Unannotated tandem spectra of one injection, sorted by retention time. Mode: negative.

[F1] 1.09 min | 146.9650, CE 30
57.9746 114
61.9873 999
146.9650 27

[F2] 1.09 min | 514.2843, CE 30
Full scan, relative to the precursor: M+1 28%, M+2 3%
514.2844 999

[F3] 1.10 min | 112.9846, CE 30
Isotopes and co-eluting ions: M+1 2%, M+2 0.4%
68.9947 999
95.9514 27
112.9846 78

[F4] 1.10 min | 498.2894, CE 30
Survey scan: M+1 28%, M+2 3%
498.2896 999

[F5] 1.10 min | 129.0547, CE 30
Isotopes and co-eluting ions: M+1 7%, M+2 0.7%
56.9172 69
57.0335 96
67.0691 69
85.0284 120
85.0647 107
111.0439 113
118.0819 79
129.0548 999

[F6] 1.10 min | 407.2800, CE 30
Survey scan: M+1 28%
407.2801 999

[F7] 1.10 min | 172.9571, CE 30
154.9466 999
172.9572 143

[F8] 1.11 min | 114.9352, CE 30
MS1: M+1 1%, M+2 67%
71.0127 8
97.9302 5
114.9353 999

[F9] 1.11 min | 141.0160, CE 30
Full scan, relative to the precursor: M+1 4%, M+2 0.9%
58.9832 22
59.0127 999
102.9283 21
134.0542 23
141.0198 149

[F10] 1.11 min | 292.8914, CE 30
232.9244 162
274.8809 999
292.8914 233

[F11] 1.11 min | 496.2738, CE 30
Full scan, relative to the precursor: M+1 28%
413.8240 8
414.8325 8
435.8046 7
496.2739 999

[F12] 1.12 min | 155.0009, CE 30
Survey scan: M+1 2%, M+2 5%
59.0127 999
136.9359 29

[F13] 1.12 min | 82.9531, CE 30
66.9582 35
82.9532 999

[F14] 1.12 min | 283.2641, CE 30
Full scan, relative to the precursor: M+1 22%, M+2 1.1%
283.1103 27
283.2641 999

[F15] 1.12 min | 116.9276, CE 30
99.9248 106
116.9277 999

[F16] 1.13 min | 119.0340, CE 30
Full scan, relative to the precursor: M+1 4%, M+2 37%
51.0649 281
59.0127 917
74.0590 318
79.9563 999
101.9231 333

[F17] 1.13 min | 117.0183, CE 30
99.9247 999
117.0195 64

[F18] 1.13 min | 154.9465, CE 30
58.9834 22
59.0127 999
136.9358 26
154.9465 357

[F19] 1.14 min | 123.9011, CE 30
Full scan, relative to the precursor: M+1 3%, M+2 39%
79.9562 7
123.9010 999

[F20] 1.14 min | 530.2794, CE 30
61.9870 31
73.9015 25
118.0256 25
122.9750 125
200.8173 26
208.9334 27
228.9905 37
414.8266 33
530.2806 999

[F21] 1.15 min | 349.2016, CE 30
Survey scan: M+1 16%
61.9873 98
96.9591 30
116.9276 43
176.9284 30
194.9398 27
255.2326 999
269.1761 34
269.2125 68
269.2485 69
274.8806 147
290.8411 38
292.8919 127
308.8522 59
314.8739 57
332.8445 142
333.2079 37

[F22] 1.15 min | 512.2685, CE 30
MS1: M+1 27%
511.5230 5
512.2686 999

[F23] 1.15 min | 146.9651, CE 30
57.9745 136
61.9872 999
146.9651 21

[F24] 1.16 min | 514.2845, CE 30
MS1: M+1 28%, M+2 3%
226.9990 6
514.2844 999

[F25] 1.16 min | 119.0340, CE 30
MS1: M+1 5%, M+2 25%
61.9872 141
77.0385 194
79.9562 999
87.0190 62

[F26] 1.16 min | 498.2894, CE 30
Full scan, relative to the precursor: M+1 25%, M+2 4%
497.5713 6
498.2896 999

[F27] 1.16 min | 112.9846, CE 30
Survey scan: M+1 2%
68.9947 999
95.9512 25
112.9846 68

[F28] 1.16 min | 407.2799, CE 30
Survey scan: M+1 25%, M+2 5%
406.7489 7
407.2801 999

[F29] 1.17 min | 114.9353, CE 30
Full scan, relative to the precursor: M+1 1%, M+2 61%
71.0128 22
114.9353 999

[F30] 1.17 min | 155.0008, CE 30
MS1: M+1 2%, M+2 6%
59.0127 999
136.9358 36

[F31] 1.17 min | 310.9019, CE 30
61.9872 21
232.9244 27
274.8809 999
292.8914 560

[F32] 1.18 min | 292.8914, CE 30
232.9244 173
274.8808 999
292.8914 235

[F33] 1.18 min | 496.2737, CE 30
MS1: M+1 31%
413.8246 11
414.8321 15
435.8063 10
496.2738 999

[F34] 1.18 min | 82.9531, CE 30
66.9581 36
82.9531 999

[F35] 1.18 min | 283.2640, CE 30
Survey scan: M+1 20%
283.1103 18
283.2641 999

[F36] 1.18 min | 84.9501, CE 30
68.9552 32
84.9501 999

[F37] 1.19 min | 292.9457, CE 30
232.9245 173
274.8809 999

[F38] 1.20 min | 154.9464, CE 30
59.0127 999
136.9358 27
154.9465 368

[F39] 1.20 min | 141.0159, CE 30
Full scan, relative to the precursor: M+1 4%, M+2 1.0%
59.0128 999
72.8859 22
80.9641 24
101.8663 21
116.9863 25
120.1147 20

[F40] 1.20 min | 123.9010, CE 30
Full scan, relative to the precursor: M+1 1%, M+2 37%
79.9563 7
123.9011 999

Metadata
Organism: Mus musculus
Instrument: Thermo Q Exactive HF-X Orbitrap
Study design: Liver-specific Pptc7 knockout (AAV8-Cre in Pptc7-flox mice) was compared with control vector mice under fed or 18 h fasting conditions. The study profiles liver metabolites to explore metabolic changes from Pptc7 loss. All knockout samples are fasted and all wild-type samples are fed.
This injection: method: HILIC negative mode; treatment: fed (control); extract: acetonitrile/methanol/water 4/4/2; material: Liver; genotype: wild type
Study: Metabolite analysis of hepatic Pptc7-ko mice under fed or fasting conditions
